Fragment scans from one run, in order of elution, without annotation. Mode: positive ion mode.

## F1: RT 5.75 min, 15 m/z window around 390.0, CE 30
high (over 25%): 149.0232
mid (5 to 25%): 167.0336, 69.0705, 71.0861, 57.0707, 150.0266, 197.2009, 389.2673, 279.1587, 93.0370
low (up to 5%): 167.0549, 81.0705, 95.0859, 111.1172, 385.2870, 109.1013, 55.0550, 377.3547, 83.0860, 97.1015, 89.0600, 67.0549, 123.1169, 75.0265, 109.0317, 80.9482, 107.0524, 113.1327

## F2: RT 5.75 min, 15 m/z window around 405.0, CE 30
high (over 25%): 149.0233, 171.1382, 71.0862, 57.0706, 95.0859, 69.0707, 109.1013, 81.0703
mid (5 to 25%): 89.0601, 93.0370, 83.0862, 67.0550, 121.1015, 80.9484, 127.1120, 97.1014, 133.0855, 123.1168, 171.0139, 55.0550, 169.0347, 129.0180, 107.0858, 111.0440, 71.0499, 111.0804, 147.0655, 191.1176, 97.0656, 377.0405, 57.0342, 107.0524, 239.1465, 93.0702, 150.0267, 301.9281

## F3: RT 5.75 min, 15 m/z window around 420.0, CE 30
high (over 25%): 171.1378, 71.0862, 57.0706, 119.0856, 149.0233, 85.1017, 89.0602, 315.1201, 239.1493, 93.0371
mid (5 to 25%): 133.0859, 407.3356, 127.1483, 69.0705, 95.0857, 109.1012, 80.9482, 167.1045, 81.0703, 67.0549, 172.1415, 107.0856, 83.0860, 403.3078, 75.0269, 121.1009, 185.0309, 171.0141, 93.0702, 90.9771, 150.0266, 105.0698, 107.0527, 97.0647, 97.1018, 55.0550

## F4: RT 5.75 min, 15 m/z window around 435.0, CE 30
high (over 25%): 429.2603, 428.2490, 430.2641, 226.9518, 429.3182, 149.0232, 93.0370
mid (5 to 25%): 57.0706, 71.0862, 109.1014, 89.0602, 95.0860, 81.0702, 69.0706, 98.9847, 80.9485, 90.9771, 83.0860, 430.3229, 185.0301, 237.0787, 158.9641, 107.0858, 123.1170, 135.1172, 121.1011, 85.1017, 127.1116, 55.0550, 133.0855, 67.0550, 317.1350, 123.0806, 119.0857, 97.0651, 171.0141

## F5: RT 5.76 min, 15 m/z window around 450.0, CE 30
high (over 25%): 91.0580, 428.1328, 149.0235, 93.0374, 445.1595, 89.0600, 69.0706, 71.0862, 57.0706, 95.0861, 81.0704, 83.0860, 109.1013, 167.0557, 105.0703, 185.0299, 80.9484, 450.3177, 73.0474, 119.0859, 121.1010, 85.1019, 359.0279
mid (5 to 25%): 360.0271, 107.0856, 154.0508, 429.0864, 361.0251, 67.0548, 438.3104, 97.1013, 125.0964, 135.1170, 437.3141, 133.0863, 135.0801

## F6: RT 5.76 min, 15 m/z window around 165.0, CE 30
high (over 25%): 163.0389, 149.0232, 132.9585, 109.0649, 122.9740, 104.9636, 90.9481, 123.0805, 81.0705, 89.0714, 163.1116, 72.0450, 107.0858, 95.0495, 72.9378, 95.0860, 158.1540
mid (5 to 25%): 150.9689, 51.9407, 93.0703, 109.1014, 119.9509, 57.0707, 84.9602, 83.0861, 69.0705, 153.0906, 121.1014, 161.0960, 108.9586, 79.0548, 135.0439, 67.9355, 93.0373, 133.0285, 105.0701

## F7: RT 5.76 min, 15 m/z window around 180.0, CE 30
high (over 25%): 149.0232, 159.0130, 57.0343, 123.0806, 132.9586, 105.0337, 95.0858, 51.9408, 119.9512, 150.9508, 81.0704, 121.1012, 163.9772, 173.0783, 102.9483, 107.0858, 116.9663, 69.0705, 179.1065, 83.0860, 93.0703, 177.9566, 109.1014, 163.0391, 152.9666, 67.0549, 67.9355, 109.0650, 73.0290, 180.1012, 178.1076, 132.1022, 79.0218, 130.9818, 91.0545, 119.0856

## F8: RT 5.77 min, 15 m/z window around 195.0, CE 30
high (over 25%): 74.0971, 69.0706, 194.1171, 135.0441, 95.0861, 81.0704, 89.0602, 121.1012, 57.0706, 109.1014, 83.0862, 107.0857, 111.1170, 95.0496, 139.1117, 167.0704, 195.1743, 100.0759, 55.0549, 79.0548, 71.0498, 137.0958, 135.1166, 93.0703, 123.0806, 67.0548, 119.0857, 191.1790, 109.0649
mid (5 to 25%): 97.0652, 105.0701, 191.0859, 193.1212, 151.0753, 85.0652, 93.0371

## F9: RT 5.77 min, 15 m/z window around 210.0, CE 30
high (over 25%): 149.0233, 141.0003, 57.0706, 158.0269, 95.0860, 71.0497, 95.0496, 81.0704, 209.1531, 69.0705, 107.0859, 109.1014, 121.1016, 202.9646, 93.0705, 83.0860, 135.1170, 201.0243, 80.9485, 147.1169, 209.1159, 192.9613, 67.0549, 133.1009, 55.0550
mid (5 to 25%): 123.0805, 53.0394, 171.0137, 109.0648, 97.0651, 85.0652, 177.9560, 105.0699, 149.1323, 207.1371, 123.1170

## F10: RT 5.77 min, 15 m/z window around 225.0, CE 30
high (over 25%): 225.0426, 90.9771, 224.1280, 93.0702, 95.0495, 165.0545
mid (5 to 25%): 141.0003, 95.0860, 81.0704, 222.1118, 57.0707, 58.0659, 121.0649, 91.0542, 109.1013, 219.0460, 79.0548, 223.0628, 69.0705, 121.1012, 53.0393, 192.9623, 83.0860, 107.0858, 119.0493, 123.0806, 55.0550, 133.1012, 109.0646, 67.0549, 215.0405, 225.1304, 71.0497, 84.9602, 97.0650, 219.1744

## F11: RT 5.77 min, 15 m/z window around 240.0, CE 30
high (over 25%): 58.0659, 57.0706, 81.0704, 237.0789, 123.1168, 235.1690, 95.0859
mid (5 to 25%): 69.0706, 226.8938, 83.0860, 67.0548, 109.1014, 237.1480, 107.0857, 121.1012, 89.0602, 209.1171, 135.1169, 93.0371, 93.0701, 135.0806, 55.0550, 239.0693, 218.8682, 71.0862, 237.2205, 97.0652, 179.1070, 97.1018, 238.0797, 208.8831, 223.0637, 71.0498, 123.0804, 163.1480, 83.0495

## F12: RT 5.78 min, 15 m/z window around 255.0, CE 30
high (over 25%): 57.0707, 149.0232, 95.0859, 81.0705, 69.0706, 249.1841, 71.0862, 109.1015, 218.8686, 209.1171, 83.0861, 98.9847, 55.0550, 97.1014, 67.0549, 51.9408, 121.1013, 93.0705, 93.0372, 107.0860, 251.1274, 237.1115, 123.1169
mid (5 to 25%): 135.1167, 71.0498, 111.0807, 251.0471, 79.0548, 97.0652, 125.0958, 105.0702, 95.0493, 67.9355, 133.1010, 111.0442, 149.1327

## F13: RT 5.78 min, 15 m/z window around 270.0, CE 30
high (over 25%): 57.0707, 95.0860, 69.0705, 81.0705, 109.1013, 83.0861, 218.8688, 71.0862, 97.1016, 67.0550, 55.0550, 121.1013, 88.0762, 123.1168, 85.1018, 107.0858, 51.9408
mid (5 to 25%): 93.0371, 135.1169, 93.0706, 236.8786, 265.2521, 119.0856, 265.1798, 219.8733, 71.0497, 123.0805, 149.0231, 70.0658, 97.0651, 106.0862, 220.8839, 269.2479, 79.0547, 256.2627, 85.0653

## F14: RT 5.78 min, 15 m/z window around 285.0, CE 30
high (over 25%): 149.0232, 95.0859, 57.0707, 81.0705, 283.2628, 69.0706, 109.1015, 83.0861, 218.8684, 67.0549, 71.0862, 55.0550, 97.1017, 281.2946, 123.1167, 93.0702, 121.1013, 107.0856, 93.0372, 135.1167
mid (5 to 25%): 85.1016, 242.2472, 220.8844, 97.0652, 149.1321, 263.2368, 89.0602, 71.0499, 280.2608, 51.9407, 282.2209, 88.0763, 236.8784, 167.0338, 281.2473, 282.2801

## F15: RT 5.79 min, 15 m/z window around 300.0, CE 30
high (over 25%): 93.0370, 57.0707, 95.0858, 299.0621, 81.0705, 218.8682, 69.0706, 109.1013, 83.0860, 71.0862, 121.1013, 67.0549, 123.1170, 133.1014
mid (5 to 25%): 149.0233, 55.0550, 107.0858, 237.1114, 97.1016, 75.0267, 93.0702, 299.1100, 147.1168, 135.1169, 293.1755, 51.9408, 85.1016, 137.0959, 219.8706, 85.0654, 123.0807, 105.0703, 279.2327, 119.0854, 149.1325, 79.0547

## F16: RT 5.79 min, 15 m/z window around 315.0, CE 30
high (over 25%): 93.0371, 209.1170, 237.1119, 203.1275, 57.0707, 91.0581, 81.0705, 77.0424, 121.1012, 69.0705, 139.1117, 75.0267, 259.1900, 95.0859
mid (5 to 25%): 67.0550, 109.1013, 255.1223, 313.2737, 309.2045, 83.0861, 93.0703, 97.1014, 55.0550, 71.0861, 311.1832, 218.8684, 85.1017, 111.1168, 59.0320, 61.0112, 107.0856, 89.0603, 293.1758, 153.0549, 97.0653, 111.0449

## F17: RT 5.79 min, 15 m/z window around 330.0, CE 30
high (over 25%): 93.0371, 325.2919, 75.0267
mid (5 to 25%): 326.2950, 330.3369
low (up to 5%): 95.0163, 95.0340, 94.0359, 81.0705, 327.2991, 95.0861, 57.0707, 69.0706, 98.9846, 109.1014, 115.0579

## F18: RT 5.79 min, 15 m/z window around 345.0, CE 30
high (over 25%): 93.0371, 329.3230, 91.0579, 77.0423, 75.0267
mid (5 to 25%): 330.3260, 105.0735, 323.2769, 61.0112, 57.0706, 73.0474, 79.0215, 95.0859, 97.1016, 81.0704, 69.0705, 83.0861, 339.2731, 341.2880, 59.0320, 119.0892, 343.3387, 67.0549, 71.0862, 111.1169, 95.0164, 109.1013, 55.0549
low (up to 5%): 321.2601, 145.1040, 123.1169, 58.0659, 94.0357, 324.2788, 331.3264, 107.0526

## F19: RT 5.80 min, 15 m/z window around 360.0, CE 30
high (over 25%): 93.0371
mid (5 to 25%): 95.0860, 91.0581, 107.0527, 323.2764, 75.0267, 57.0707, 69.0706, 81.0705, 109.1013, 83.0860, 67.0549, 90.9773, 355.2768, 123.1170, 97.1014, 71.0863, 339.2704, 353.2671, 55.0551, 121.1013, 107.0858, 355.0706, 345.3177, 95.0163, 93.0702, 324.2793, 95.0337
low (up to 5%): 94.0365, 266.9827, 89.0603, 85.1015, 137.0964, 321.2596, 73.0475, 79.0214

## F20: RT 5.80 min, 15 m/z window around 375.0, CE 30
high (over 25%): 91.0579, 93.0370, 355.0694, 285.0097
mid (5 to 25%): 73.0475, 95.0163, 81.0705, 95.0860, 363.3086, 75.0266, 109.1015, 57.0707, 89.0602, 69.0706, 368.3352, 268.9768, 195.1221, 356.0699, 80.9484, 369.3203, 97.1016, 83.0862, 123.1169, 67.0549, 371.2972, 357.0672, 364.3091, 133.0860, 93.0703, 71.0862, 286.0106, 137.1326, 55.0550, 121.1013, 167.0557, 303.0209

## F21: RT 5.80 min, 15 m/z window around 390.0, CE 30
high (over 25%): 149.0233
mid (5 to 25%): 167.0337, 69.0706, 71.0862, 57.0707, 150.0266, 197.2016, 95.0859, 93.0371, 195.1233, 279.1593, 109.1014, 81.0704, 55.0550
low (up to 5%): 89.0604, 111.1169, 167.0558, 83.0861, 377.3513, 168.0374, 97.1016, 123.1170, 389.2679, 80.9483, 107.0526, 169.0350, 67.0551, 75.0267, 171.0138

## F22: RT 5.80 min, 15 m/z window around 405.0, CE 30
high (over 25%): 149.0232, 57.0707, 399.3080, 93.0369, 71.0863, 95.0859, 69.0705, 171.1380, 109.1014, 171.0141, 81.0704, 55.0551, 89.0602, 105.0704, 107.0862, 400.3113, 123.1169, 83.0861, 121.1012
mid (5 to 25%): 80.9483, 169.0344, 75.0268, 123.0803, 97.1017, 67.0548, 107.0526, 167.0551, 151.1478, 133.0859, 95.0161, 183.0500, 135.1168, 85.1014, 239.1495, 101.0599, 319.8848

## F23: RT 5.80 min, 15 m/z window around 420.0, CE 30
high (over 25%): 71.0862, 57.0707, 149.0232, 119.0857, 171.1378, 85.1017, 89.0602, 239.1490, 93.0371, 109.1014
mid (5 to 25%): 133.0858, 95.0859, 83.0860, 363.1718, 415.1773, 69.0706, 251.0469, 127.1483, 80.9484, 81.0705, 307.1089, 171.0140, 67.0549, 315.1187, 75.0267, 275.0548, 55.0550, 185.0310, 172.1412, 413.2876, 121.1012, 275.1631, 123.1165, 413.3427, 123.0802, 150.0270

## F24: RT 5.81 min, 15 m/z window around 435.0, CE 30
high (over 25%): 239.1485, 89.0602, 429.2601, 133.0859, 226.9514, 57.0706
mid (5 to 25%): 69.0706, 81.0703, 93.0371, 95.0859, 109.1014, 429.3185, 71.0862, 149.0234, 421.3521, 428.2481, 430.2627, 83.0860, 90.9774, 185.0295, 171.0139, 67.0549, 98.9846, 80.9483, 123.1173, 107.0858, 55.0550, 435.3767, 158.9638, 119.0860, 85.1019, 430.3176, 431.2638, 240.1528, 121.1013, 90.0636

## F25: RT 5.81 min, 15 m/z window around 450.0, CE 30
high (over 25%): 443.3348, 428.1326, 91.0580, 149.0232, 93.0371, 89.0602, 445.1649, 57.0706, 167.0552, 95.0858, 109.1016, 69.0705, 81.0703, 83.0860, 444.3387, 71.0862, 80.9484, 359.0279
mid (5 to 25%): 450.3177, 185.0293, 93.0703, 75.0266, 429.0874, 67.0549, 107.0861, 429.1405, 73.0474, 336.8046, 133.0862, 55.0550, 97.1018, 51.9409, 184.9565, 85.1015, 97.0654, 119.0857

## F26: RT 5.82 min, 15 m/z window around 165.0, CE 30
high (over 25%): 163.0388, 132.9586, 104.9636, 109.0650, 90.9482, 122.9740, 107.0858, 123.0805, 89.0714, 81.0705, 163.1115, 149.0233, 72.0451, 72.9378, 95.0496, 93.0703, 158.1540, 119.9511, 83.0861, 121.1013, 95.0859, 150.9687, 51.9408, 69.0705, 57.0707, 84.9602, 109.1015, 67.0549, 105.0701, 56.9429, 67.9356
mid (5 to 25%): 114.9484, 93.0371, 161.0961, 55.0550, 153.0909

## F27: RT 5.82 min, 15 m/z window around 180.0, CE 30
high (over 25%): 69.0706, 93.0703, 121.1014, 95.0859, 159.0132, 81.0704, 132.9588, 149.0233, 57.0343, 123.0807, 105.0337, 55.0550, 163.9769, 150.9511, 51.9407, 97.1016, 107.0858, 97.0653, 119.9511, 173.0786, 177.9562, 67.0549, 116.9663, 180.1016, 73.0291, 134.9560, 83.0860, 119.0856, 57.0707, 130.9820, 168.9613, 67.9356, 79.0548, 79.0219, 179.1065, 109.1015

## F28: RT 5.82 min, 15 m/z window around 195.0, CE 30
high (over 25%): 69.0706, 74.0970, 89.0602, 121.1012, 139.1115, 194.1173, 95.0859, 81.0704, 93.0703, 57.0707, 135.0439, 107.0858, 109.1015, 55.0550, 67.0549, 111.1171, 83.0861, 95.0494, 97.0652, 195.1739
mid (5 to 25%): 135.1167, 167.0702, 100.0759, 123.0804, 97.1016, 79.0548, 105.0701, 193.1214, 111.0809, 191.1417, 133.0861, 119.0857, 187.0088, 191.1065, 191.1787, 71.0498

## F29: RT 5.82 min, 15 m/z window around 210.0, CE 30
high (over 25%): 141.0002, 149.0233, 57.0706, 81.0704, 95.0859, 121.1014, 158.0269, 95.0495, 71.0499, 109.1013, 69.0705, 107.0858, 209.1522, 209.1168, 93.0703, 202.9636, 139.1116, 201.0240, 133.1012, 119.0857, 97.0651, 83.0860, 67.0549, 135.1165, 53.0395, 97.1015, 55.0551
mid (5 to 25%): 171.0138, 177.9564, 88.0762, 79.0549, 123.0806, 147.1167, 83.0495, 192.9620, 80.9484

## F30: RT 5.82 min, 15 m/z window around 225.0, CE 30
high (over 25%): 225.0428, 224.1278, 90.9771, 93.0703, 95.0495, 165.0544
mid (5 to 25%): 121.1014, 81.0704, 95.0858, 141.0003, 69.0706, 57.0707, 219.0468, 139.1114, 222.1124, 58.0659, 223.0632, 109.1015, 121.0652, 91.0541, 79.0548, 67.0550, 83.0861, 107.0856, 192.9623, 217.1430, 53.0394, 133.1012, 55.0550, 123.0806, 215.0396, 97.0653, 105.0700, 109.0649, 119.0492, 119.0853

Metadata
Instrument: Thermo Q Exactive Orbitrap
Run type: standard
Material: small molecule standard mixes
Method: positive ion mode, C18 reversed phase
Sample: sample source: standards (STD); chromatography: Reversed phase; Thermo Hypersil GOLD aQ C18 (100 x 2.1mm,1.9um)
Project: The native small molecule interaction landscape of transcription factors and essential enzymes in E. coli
